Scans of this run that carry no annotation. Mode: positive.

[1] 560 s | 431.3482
Peak m/z & norm. int. % \\
98.984 & 100 \\
116.995 & 5 \\
151.076 & 5 \\
165.091 & 8 \\
167.069 & 10 \\
429.374 & 12 \\
431.352 & 29 \\

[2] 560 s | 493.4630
Peak m/z & norm. int. % \\
95.085 & 10 \\
98.984 & 100 \\
119.086 & 4 \\
135.112 & 4 \\
187.040 & 7 \\
208.204 & 7 \\
267.169 & 12 \\
435.356 & 15 \\
436.369 & 8 \\
453.328 & 5 \\
454.333 & 5 \\
475.451 & 7 \\

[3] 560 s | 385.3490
Peak m/z & norm. int. % \\
96.087 & 8 \\
97.063 & 49 \\
99.119 & 12 \\
107.087 & 9 \\
109.066 & 31 \\
111.118 & 11 \\
123.080 & 8 \\
134.109 & 14 \\
135.110 & 8 \\
157.095 & 10 \\
163.142 & 9 \\
177.089 & 8 \\
177.124 & 6 \\
185.120 & 6 \\
232.182 & 6 \\
237.147 & 9 \\
241.208 & 9 \\
246.221 & 7 \\
259.241 & 8 \\
268.061 & 7 \\
304.127 & 6 \\
338.347 & 20 \\
341.187 & 11 \\
364.815 & 6 \\
367.332 & 6 \\
383.223 & 8 \\
383.282 & 31 \\
385.345 & 100 \\

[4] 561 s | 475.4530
Peak m/z & norm. int. % \\
98.984 & 100 \\
116.995 & 5 \\
167.070 & 4 \\
267.174 & 13 \\
431.352 & 8 \\
432.356 & 4 \\
435.361 & 19 \\
436.358 & 5 \\

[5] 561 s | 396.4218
Peak m/z & norm. int. % \\
85.096 & 4 \\
95.132 & 7 \\
98.060 & 4 \\
152.156 & 6 \\
172.166 & 5 \\
195.122 & 7 \\
205.179 & 4 \\
228.243 & 7 \\
242.282 & 5 \\
243.231 & 6 \\
271.097 & 4 \\
271.123 & 3 \\
279.803 & 3 \\
286.311 & 5 \\
309.152 & 4 \\
315.224 & 6 \\
377.320 & 4 \\
393.953 & 4 \\
394.400 & 3 \\
396.417 & 100 \\

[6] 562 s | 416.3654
Peak m/z & norm. int. % \\
123.080 & 5 \\
147.117 & 5 \\
150.067 & 18 \\
151.075 & 100 \\
152.079 & 12 \\
164.078 & 6 \\
177.091 & 17 \\
191.106 & 30 \\
201.162 & 4 \\
205.101 & 4 \\
205.126 & 5 \\
219.142 & 5 \\
228.011 & 4 \\
315.275 & 4 \\
414.388 & 5 \\
416.364 & 100 \\

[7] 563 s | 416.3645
Peak m/z & norm. int. % \\
150.066 & 12 \\
151.075 & 82 \\
152.080 & 14 \\
177.092 & 7 \\
191.106 & 20 \\
205.122 & 6 \\
416.364 & 100 \\

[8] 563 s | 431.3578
Peak m/z & norm. int. % \\
85.102 & 4 \\
98.984 & 100 \\
116.995 & 4 \\
151.075 & 6 \\
165.056 & 4 \\
165.092 & 9 \\
167.070 & 16 \\
267.169 & 4 \\
429.373 & 13 \\
431.353 & 42 \\

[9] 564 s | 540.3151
Peak m/z & norm. int. % \\
81.067 & 8 \\
87.044 & 22 \\
207.040 & 9 \\
232.991 & 9 \\
251.000 & 19 \\
256.263 & 17 \\
257.012 & 9 \\
259.038 & 9 \\
272.262 & 11 \\
281.298 & 12 \\
282.281 & 100 \\
283.281 & 30 \\
299.300 & 16 \\
305.063 & 9 \\
313.197 & 9 \\
392.256 & 9 \\
421.352 & 9 \\
463.270 & 14 \\
475.237 & 9 \\
481.283 & 10 \\
511.270 & 10 \\
523.275 & 9 \\
524.506 & 10 \\
537.257 & 14 \\
537.535 & 48 \\
537.872 & 12 \\
538.538 & 13 \\
540.311 & 29 \\

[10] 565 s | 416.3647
Peak m/z & norm. int. % \\
123.082 & 4 \\
150.067 & 11 \\
151.075 & 65 \\
152.080 & 10 \\
177.091 & 7 \\
191.107 & 15 \\
205.122 & 4 \\
416.365 & 100 \\

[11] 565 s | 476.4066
Peak m/z & norm. int. % \\
98.984 & 100 \\
116.993 & 5 \\
167.070 & 6 \\
267.174 & 15 \\
431.350 & 32 \\
432.358 & 12 \\
435.362 & 24 \\

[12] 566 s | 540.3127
Peak m/z & norm. int. % \\
87.043 & 47 \\
123.116 & 18 \\
204.137 & 15 \\
223.065 & 18 \\
235.003 & 26 \\
239.009 & 15 \\
248.987 & 16 \\
275.040 & 16 \\
282.283 & 89 \\
283.276 & 15 \\
283.306 & 15 \\
299.305 & 20 \\
300.311 & 15 \\
359.136 & 21 \\
371.169 & 19 \\
441.245 & 20 \\
464.263 & 21 \\
479.333 & 16 \\
481.276 & 49 \\
482.281 & 26 \\
499.285 & 24 \\
500.285 & 18 \\
517.299 & 16 \\
537.533 & 37 \\
537.582 & 59 \\
538.433 & 31 \\
538.538 & 49 \\
540.313 & 100 \\

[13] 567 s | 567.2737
Peak m/z & norm. int. % \\
84.089 & 10 \\
115.034 & 10 \\
115.074 & 16 \\
130.089 & 10 \\
164.106 & 8 \\
172.117 & 11 \\
172.945 & 11 \\
252.270 & 14 \\
264.270 & 53 \\
280.267 & 24 \\
281.292 & 14 \\
282.281 & 93 \\
283.285 & 15 \\
299.301 & 22 \\
310.307 & 100 \\
311.330 & 14 \\
327.337 & 17 \\
438.347 & 96 \\
439.348 & 43 \\
520.506 & 15 \\
533.540 & 9 \\
550.523 & 39 \\
551.521 & 11 \\
553.427 & 10 \\
564.371 & 11 \\
564.540 & 15 \\
565.391 & 15 \\
565.570 & 96 \\

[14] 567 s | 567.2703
Peak m/z & norm. int. % \\
173.083 & 4 \\
252.250 & 5 \\
264.274 & 15 \\
265.275 & 8 \\
281.269 & 6 \\
281.294 & 14 \\
282.279 & 48 \\
282.350 & 5 \\
283.282 & 18 \\
299.304 & 17 \\
300.310 & 12 \\
309.324 & 11 \\
310.311 & 100 \\
311.309 & 16 \\
327.334 & 12 \\
358.687 & 4 \\
359.136 & 4 \\
438.346 & 22 \\
553.427 & 6 \\
564.359 & 7 \\
564.476 & 5 \\
564.732 & 5 \\
565.566 & 70 \\

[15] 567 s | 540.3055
Peak m/z & norm. int. % \\
87.045 & 16 \\
95.084 & 11 \\
103.005 & 10 \\
109.079 & 20 \\
115.074 & 10 \\
157.116 & 11 \\
191.104 & 10 \\
203.126 & 10 \\
215.977 & 10 \\
216.085 & 10 \\
223.071 & 16 \\
239.210 & 11 \\
262.994 & 17 \\
263.248 & 17 \\
265.985 & 16 \\
269.338 & 12 \\
282.276 & 100 \\
283.284 & 23 \\
284.287 & 17 \\
294.052 & 13 \\
327.210 & 9 \\
459.287 & 11 \\
517.298 & 15 \\
519.487 & 13 \\
537.242 & 10 \\
537.543 & 39 \\
538.410 & 13 \\
538.532 & 38 \\

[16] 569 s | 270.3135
Peak m/z & norm. int. % \\
85.103 & 6 \\
105.070 & 5 \\
137.130 & 4 \\
196.166 & 5 \\
208.169 & 4 \\
251.207 & 6 \\
270.316 & 100 \\

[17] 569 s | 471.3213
Peak m/z & norm. int. % \\
75.035 & 6 \\
83.082 & 8 \\
84.043 & 9 \\
89.059 & 9 \\
97.100 & 11 \\
98.964 & 11 \\
98.985 & 26 \\
99.116 & 11 \\
201.067 & 6 \\
305.259 & 9 \\
369.386 & 6 \\
375.380 & 10 \\
423.355 & 6 \\
424.339 & 7 \\
427.265 & 7 \\
453.184 & 7 \\
468.319 & 5 \\
468.422 & 10 \\
469.286 & 11 \\
469.385 & 11 \\
469.436 & 8 \\
471.328 & 100 \\

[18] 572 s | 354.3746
Peak m/z & norm. int. % \\
81.072 & 4 \\
90.977 & 5 \\
98.093 & 6 \\
133.100 & 4 \\
135.063 & 4 \\
143.049 & 3 \\
149.129 & 4 \\
159.115 & 5 \\
167.109 & 10 \\
171.085 & 4 \\
177.130 & 5 \\
183.117 & 4 \\
203.140 & 3 \\
213.104 & 5 \\
227.122 & 4 \\
233.149 & 3 \\
245.162 & 6 \\
247.165 & 4 \\
273.161 & 3 \\
285.291 & 6 \\
309.155 & 6 \\
310.261 & 5 \\
310.320 & 5 \\
319.231 & 4 \\
336.365 & 7 \\
338.341 & 8 \\
352.288 & 5 \\
354.375 & 100 \\

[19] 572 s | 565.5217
Peak m/z & norm. int. % \\
109.099 & 19 \\
132.099 & 14 \\
133.099 & 19 \\
135.116 & 20 \\
149.130 & 14 \\
165.163 & 15 \\
177.165 & 14 \\
207.172 & 15 \\
220.090 & 16 \\
234.225 & 24 \\
264.269 & 14 \\
265.250 & 36 \\
281.297 & 50 \\
282.279 & 47 \\
283.276 & 38 \\
284.293 & 31 \\
299.306 & 16 \\
304.282 & 14 \\
309.320 & 25 \\
310.309 & 100 \\
311.203 & 15 \\
311.315 & 31 \\
327.338 & 31 \\
416.325 & 18 \\
562.212 & 18 \\
562.333 & 47 \\
562.393 & 26 \\
563.343 & 24 \\

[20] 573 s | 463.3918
Peak m/z & norm. int. % \\
84.088 & 16 \\
89.060 & 18 \\
98.986 & 100 \\
99.040 & 18 \\
116.995 & 15 \\
151.078 & 26 \\
207.033 & 18 \\
219.211 & 15 \\
239.151 & 20 \\
265.812 & 13 \\
266.260 & 16 \\
282.143 & 12 \\
384.286 & 11 \\
430.328 & 18 \\
460.371 & 12 \\
460.446 & 14 \\
461.280 & 12 \\
461.380 & 30 \\
461.468 & 12 \\

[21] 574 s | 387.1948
Peak m/z & norm. int. % \\
81.071 & 5 \\
97.067 & 7 \\
98.068 & 9 \\
107.085 & 5 \\
133.089 & 12 \\
160.100 & 7 \\
174.091 & 5 \\
187.039 & 7 \\
192.186 & 6 \\
283.152 & 13 \\
339.343 & 5 \\
341.202 & 10 \\
370.292 & 5 \\
385.252 & 24 \\
385.364 & 5 \\
387.200 & 100 \\

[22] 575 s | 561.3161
Peak m/z & norm. int. % \\
121.095 & 8 \\
124.088 & 42 \\
125.070 & 5 \\
128.995 & 7 \\
130.081 & 6 \\
133.086 & 6 \\
165.090 & 17 \\
282.282 & 11 \\
295.136 & 6 \\
310.308 & 24 \\
353.235 & 6 \\
381.309 & 5 \\
471.960 & 7 \\
515.315 & 13 \\
516.317 & 9 \\
527.449 & 5 \\
543.369 & 5 \\
545.379 & 7 \\
547.044 & 6 \\
555.923 & 7 \\
557.530 & 6 \\
558.461 & 5 \\
559.086 & 12 \\
559.276 & 5 \\
559.310 & 8 \\
559.382 & 100 \\
559.480 & 7 \\
561.324 & 85 \\

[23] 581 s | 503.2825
Peak m/z & norm. int. % \\
95.085 & 4 \\
157.098 & 5 \\
168.074 & 7 \\
185.125 & 5 \\
295.129 & 5 \\
341.191 & 5 \\
353.381 & 5 \\
372.280 & 6 \\
381.695 & 7 \\
399.240 & 5 \\
407.806 & 9 \\
457.280 & 13 \\
485.309 & 5 \\
500.370 & 8 \\
501.307 & 13 \\
501.346 & 18 \\
501.411 & 10 \\
503.282 & 100 \\

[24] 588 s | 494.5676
Peak m/z & norm. int. % \\
97.104 & 4 \\
98.984 & 52 \\
135.122 & 5 \\
175.152 & 5 \\
187.042 & 7 \\
207.210 & 4 \\
222.204 & 5 \\
231.173 & 3 \\
242.279 & 3 \\
267.158 & 3 \\
268.181 & 3 \\
359.208 & 4 \\
389.371 & 5 \\
415.236 & 3 \\
416.396 & 2 \\
418.207 & 3 \\
435.358 & 3 \\
436.359 & 5 \\
439.427 & 5 \\
451.322 & 3 \\
481.400 & 3 \\
492.553 & 6 \\
494.569 & 100 \\

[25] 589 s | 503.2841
Peak m/z & norm. int. % \\
87.043 & 6 \\
98.980 & 5 \\
139.113 & 4 \\
311.299 & 6 \\
318.196 & 5 \\
379.204 & 6 \\
457.272 & 10 \\
458.285 & 6 \\
459.270 & 4 \\
459.298 & 3 \\
459.387 & 7 \\
477.432 & 5 \\
500.362 & 4 \\
501.332 & 22 \\
501.415 & 9 \\
503.284 & 100 \\

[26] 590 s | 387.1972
Peak m/z & norm. int. % \\
87.044 & 7 \\
89.060 & 7 \\
200.073 & 11 \\
304.296 & 5 \\
339.345 & 8 \\
340.705 & 7 \\
341.196 & 9 \\
369.392 & 5 \\
385.171 & 5 \\
385.252 & 18 \\
385.289 & 20 \\
387.200 & 100 \\

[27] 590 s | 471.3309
Peak m/z & norm. int. % \\
81.072 & 7 \\
109.102 & 7 \\
135.120 & 4 \\
149.130 & 5 \\
171.146 & 6 \\
183.013 & 4 \\
268.163 & 4 \\
468.358 & 5 \\
468.394 & 3 \\
468.431 & 3 \\
469.241 & 4 \\
469.296 & 3 \\
469.335 & 9 \\
471.331 & 100 \\

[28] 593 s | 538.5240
Peak m/z & norm. int. % \\
121.106 & 5 \\
264.268 & 100 \\
265.270 & 11 \\
282.278 & 26 \\
423.458 & 4 \\
502.510 & 5 \\
502.810 & 5 \\
520.507 & 28 \\
521.510 & 23 \\
538.528 & 5 \\

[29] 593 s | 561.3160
Peak m/z & norm. int. % \\
78.063 & 7 \\
81.074 & 8 \\
124.089 & 11 \\
131.030 & 6 \\
149.130 & 5 \\
165.086 & 4 \\
166.095 & 5 \\
177.133 & 6 \\
183.062 & 5 \\
247.152 & 7 \\
249.133 & 3 \\
282.281 & 9 \\
291.082 & 5 \\
307.266 & 6 \\
370.215 & 4 \\
416.304 & 4 \\
435.359 & 7 \\
457.284 & 4 \\
515.305 & 4 \\
516.309 & 5 \\
527.483 & 7 \\
541.422 & 5 \\
545.321 & 6 \\
558.443 & 16 \\
559.380 & 71 \\
559.456 & 6 \\
559.522 & 6 \\
561.324 & 100 \\

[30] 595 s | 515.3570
Peak m/z & norm. int. % \\
84.044 & 19 \\
98.985 & 13 \\
121.099 & 7 \\
166.116 & 5 \\
267.174 & 9 \\
471.327 & 6 \\
512.372 & 10 \\
513.277 & 5 \\
513.308 & 8 \\
513.496 & 8 \\
515.354 & 100 \\

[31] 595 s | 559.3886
Peak m/z & norm. int. % \\
87.044 & 5 \\
124.082 & 11 \\
127.078 & 7 \\
140.047 & 13 \\
159.112 & 5 \\
183.061 & 5 \\
214.132 & 4 \\
264.273 & 5 \\
361.019 & 4 \\
369.213 & 4 \\
393.199 & 3 \\
459.290 & 6 \\
515.333 & 6 \\
516.317 & 7 \\
527.508 & 5 \\
556.393 & 4 \\
556.441 & 5 \\
556.496 & 5 \\
556.536 & 5 \\
557.363 & 9 \\
557.425 & 6 \\
559.382 & 100 \\

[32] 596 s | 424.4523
Peak m/z & norm. int. % \\
133.086 & 7 \\
160.033 & 7 \\
195.121 & 7 \\
200.202 & 5 \\
227.174 & 6 \\
228.235 & 5 \\
257.069 & 4 \\
257.221 & 5 \\
291.144 & 4 \\
361.324 & 4 \\
377.328 & 7 \\
379.298 & 5 \\
422.171 & 4 \\
422.243 & 4 \\
422.359 & 4 \\
424.454 & 100 \\

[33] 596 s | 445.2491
Peak m/z & norm. int. % \\
135.112 & 16 \\
163.154 & 16 \\
165.092 & 23 \\
171.116 & 17 \\
195.086 & 14 \\
220.167 & 14 \\
246.235 & 13 \\
284.174 & 14 \\
314.142 & 16 \\
341.194 & 8 \\
343.200 & 13 \\
344.008 & 17 \\
345.194 & 13 \\
348.735 & 9 \\
396.839 & 8 \\
397.429 & 14 \\
399.241 & 22 \\
399.328 & 18 \\
423.244 & 9 \\
424.781 & 9 \\
425.317 & 17 \\
427.359 & 10 \\
442.363 & 12 \\
442.730 & 13 \\
443.284 & 47 \\
443.334 & 100 \\

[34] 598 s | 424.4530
Peak m/z & norm. int. % \\
87.044 & 2 \\
165.089 & 1 \\
177.115 & 1 \\
179.005 & 1 \\
191.112 & 2 \\
195.109 & 1 \\
196.127 & 1 \\
200.204 & 4 \\
201.202 & 1 \\
223.114 & 1 \\
228.228 & 1 \\
239.145 & 1 \\
256.263 & 2 \\
322.152 & 2 \\
340.358 & 2 \\
371.165 & 2 \\
385.344 & 1 \\
407.333 & 1 \\
422.300 & 2 \\
422.347 & 2 \\
422.387 & 3 \\
422.842 & 1 \\
424.452 & 100 \\

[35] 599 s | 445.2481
Peak m/z & norm. int. % \\
135.115 & 20 \\
137.129 & 20 \\
139.074 & 18 \\
160.041 & 21 \\
161.132 & 26 \\
163.145 & 21 \\
187.034 & 29 \\
227.116 & 35 \\
263.155 & 15 \\
283.161 & 22 \\
327.137 & 21 \\
385.262 & 17 \\
399.239 & 39 \\
400.238 & 26 \\
401.247 & 46 \\
401.984 & 23 \\
427.319 & 21 \\
427.356 & 18 \\
443.279 & 26 \\
443.332 & 100 \\

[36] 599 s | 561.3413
Peak m/z & norm. int. % \\
117.090 & 8 \\
124.085 & 6 \\
153.093 & 6 \\
165.093 & 10 \\
177.077 & 5 \\
264.267 & 9 \\
268.062 & 5 \\
282.278 & 13 \\
457.275 & 6 \\
515.276 & 7 \\
515.322 & 17 \\
516.318 & 5 \\
528.522 & 7 \\
558.423 & 8 \\
558.461 & 19 \\
559.378 & 100 \\
559.466 & 18 \\
559.517 & 32 \\
559.801 & 7 \\

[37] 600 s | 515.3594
Peak m/z & norm. int. % \\
84.046 & 4 \\
116.046 & 5 \\
131.082 & 4 \\
151.080 & 5 \\
156.122 & 5 \\
176.964 & 3 \\
187.116 & 5 \\
195.103 & 3 \\
230.120 & 4 \\
256.264 & 8 \\
283.259 & 5 \\
302.202 & 5 \\
327.206 & 4 \\
411.261 & 3 \\
436.371 & 5 \\
446.739 & 7 \\
448.271 & 4 \\
450.459 & 4 \\
458.345 & 3 \\
461.270 & 5 \\
469.317 & 9 \\
472.499 & 5 \\
512.495 & 6 \\
513.336 & 9 \\
513.410 & 3 \\
513.511 & 4 \\
515.353 & 100 \\

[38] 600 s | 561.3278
Peak m/z & norm. int. % \\
88.047 & 4 \\
89.061 & 6 \\
145.109 & 6 \\
168.080 & 4 \\
183.055 & 4 \\
183.123 & 4 \\
188.084 & 5 \\
239.127 & 5 \\
252.266 & 4 \\
265.271 & 4 \\
292.153 & 8 \\
310.315 & 12 \\
332.226 & 6 \\
382.380 & 5 \\
400.235 & 5 \\
402.212 & 5 \\
427.271 & 7 \\
431.370 & 4 \\
457.237 & 5 \\
513.368 & 5 \\
515.298 & 6 \\
515.332 & 7 \\
516.319 & 4 \\
522.561 & 4 \\
558.451 & 13 \\
559.382 & 98 \\
559.519 & 30 \\
561.325 & 100 \\

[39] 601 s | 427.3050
Peak m/z & norm. int. % \\
95.086 & 5 \\
99.043 & 4 \\
99.093 & 5 \\
123.084 & 6 \\
128.082 & 6 \\
147.113 & 5 \\
151.000 & 6 \\
165.076 & 5 \\
233.145 & 6 \\
241.184 & 8 \\
324.126 & 5 \\
347.232 & 5 \\
348.329 & 4 \\
384.986 & 4 \\
409.279 & 5 \\
424.445 & 9 \\
425.450 & 7 \\
427.303 & 100 \\

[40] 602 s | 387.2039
Peak m/z & norm. int. % \\
128.105 & 2 \\
283.151 & 3 \\
317.206 & 2 \\
327.198 & 3 \\
337.220 & 3 \\
341.191 & 10 \\
342.196 & 4 \\
352.208 & 4 \\
385.168 & 2 \\
385.251 & 29 \\
385.286 & 9 \\
387.199 & 100 \\

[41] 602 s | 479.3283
Peak m/z & norm. int. % \\
80.969 & 9 \\
87.043 & 6 \\
98.982 & 36 \\
99.116 & 9 \\
124.936 & 6 \\
132.052 & 8 \\
137.057 & 6 \\
144.099 & 8 \\
152.078 & 9 \\
177.088 & 5 \\
177.107 & 5 \\
181.168 & 14 \\
216.100 & 5 \\
242.284 & 8 \\
267.169 & 6 \\
419.240 & 5 \\
431.356 & 8 \\
435.376 & 6 \\
476.403 & 8 \\
477.243 & 6 \\
477.402 & 7 \\
479.322 & 100 \\

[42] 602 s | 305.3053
Peak m/z & norm. int. % \\
80.049 & 37 \\
131.963 & 11 \\
244.173 & 9 \\
260.128 & 7 \\
289.180 & 6 \\
302.343 & 9 \\
303.141 & 10 \\
305.306 & 100 \\

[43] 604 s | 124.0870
Peak m/z & norm. int. % \\
123.083 & 12 \\
123.966 & 2 \\
124.087 & 100 \\
124.162 & 2 \\

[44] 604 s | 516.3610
Peak m/z & norm. int. % \\
84.046 & 60 \\
239.063 & 28 \\
261.138 & 11 \\
436.374 & 25 \\
469.311 & 33 \\
470.340 & 23 \\
473.267 & 18 \\
479.320 & 74 \\
500.453 & 22 \\
513.395 & 17 \\
513.419 & 19 \\
514.521 & 14 \\
516.359 & 100 \\

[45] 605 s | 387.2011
Peak m/z & norm. int. % \\
90.976 & 4 \\
283.152 & 4 \\
341.196 & 26 \\
342.207 & 4 \\
371.224 & 9 \\
385.137 & 7 \\
385.264 & 28 \\
385.338 & 4 \\
385.367 & 4 \\
385.391 & 5 \\
387.202 & 100 \\

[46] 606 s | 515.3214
Peak m/z & norm. int. % \\
89.059 & 52 \\
98.985 & 84 \\
99.118 & 100 \\
102.054 & 97 \\
284.184 & 81 \\
469.358 & 74 \\
470.211 & 65 \\
474.993 & 65 \\
475.388 & 61 \\
476.999 & 90 \\
489.814 & 74 \\
507.994 & 77 \\
511.678 & 68 \\
512.508 & 74 \\
513.198 & 97 \\
513.306 & 65 \\
513.427 & 68 \\
513.533 & 87 \\

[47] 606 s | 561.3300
Peak m/z & norm. int. % \\
117.091 & 3 \\
127.087 & 3 \\
136.118 & 4 \\
165.067 & 3 \\
169.072 & 5 \\
282.287 & 8 \\
310.306 & 7 \\
311.139 & 4 \\
320.251 & 4 \\
391.139 & 3 \\
423.267 & 3 \\
479.315 & 3 \\
505.301 & 4 \\
515.322 & 7 \\
516.322 & 9 \\
517.320 & 3 \\
536.367 & 3 \\
558.395 & 5 \\
558.450 & 7 \\
559.384 & 66 \\
559.471 & 7 \\
559.519 & 15 \\
559.812 & 5 \\
561.322 & 100 \\

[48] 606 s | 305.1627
Peak m/z & norm. int. % \\
80.052 & 100 \\
81.055 & 31 \\
90.097 & 16 \\
212.233 & 24 \\
303.098 & 45 \\

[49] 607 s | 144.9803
Peak m/z & norm. int. % \\
121.966 & 100 \\
123.965 & 5 \\
131.962 & 30 \\
144.982 & 66 \\

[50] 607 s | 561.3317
Peak m/z & norm. int. % \\
125.090 & 6 \\
145.102 & 4 \\
165.093 & 5 \\
230.258 & 7 \\
242.281 & 7 \\
282.289 & 10 \\
292.154 & 6 \\
310.312 & 4 \\
327.341 & 7 \\
341.201 & 6 \\
344.215 & 5 \\
358.763 & 6 \\
391.962 & 6 \\
411.270 & 4 \\
457.291 & 5 \\
458.289 & 4 \\
469.301 & 6 \\
479.317 & 4 \\
515.320 & 15 \\
516.323 & 10 \\
541.255 & 5 \\
547.866 & 4 \\
558.449 & 17 \\
559.240 & 6 \\
559.383 & 68 \\
559.449 & 10 \\
559.520 & 42 \\
561.323 & 100 \\

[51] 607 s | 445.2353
Peak m/z & norm. int. % \\
87.041 & 5 \\
91.065 & 6 \\
133.086 & 4 \\
173.083 & 8 \\
240.163 & 6 \\
285.077 & 5 \\
305.246 & 5 \\
329.246 & 4 \\
341.195 & 5 \\
357.180 & 5 \\
383.325 & 7 \\
399.240 & 16 \\
400.237 & 11 \\
442.375 & 4 \\
442.960 & 6 \\
443.332 & 44 \\
445.239 & 100 \\

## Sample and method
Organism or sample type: Homo sapiens
Instrument: maXis impact HD
Study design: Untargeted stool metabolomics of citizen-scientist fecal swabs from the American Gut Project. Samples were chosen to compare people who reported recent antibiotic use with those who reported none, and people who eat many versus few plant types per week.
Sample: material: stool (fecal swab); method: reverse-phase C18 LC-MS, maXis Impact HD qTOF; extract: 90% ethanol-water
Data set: American Gut Phase 1 - Metabolomics
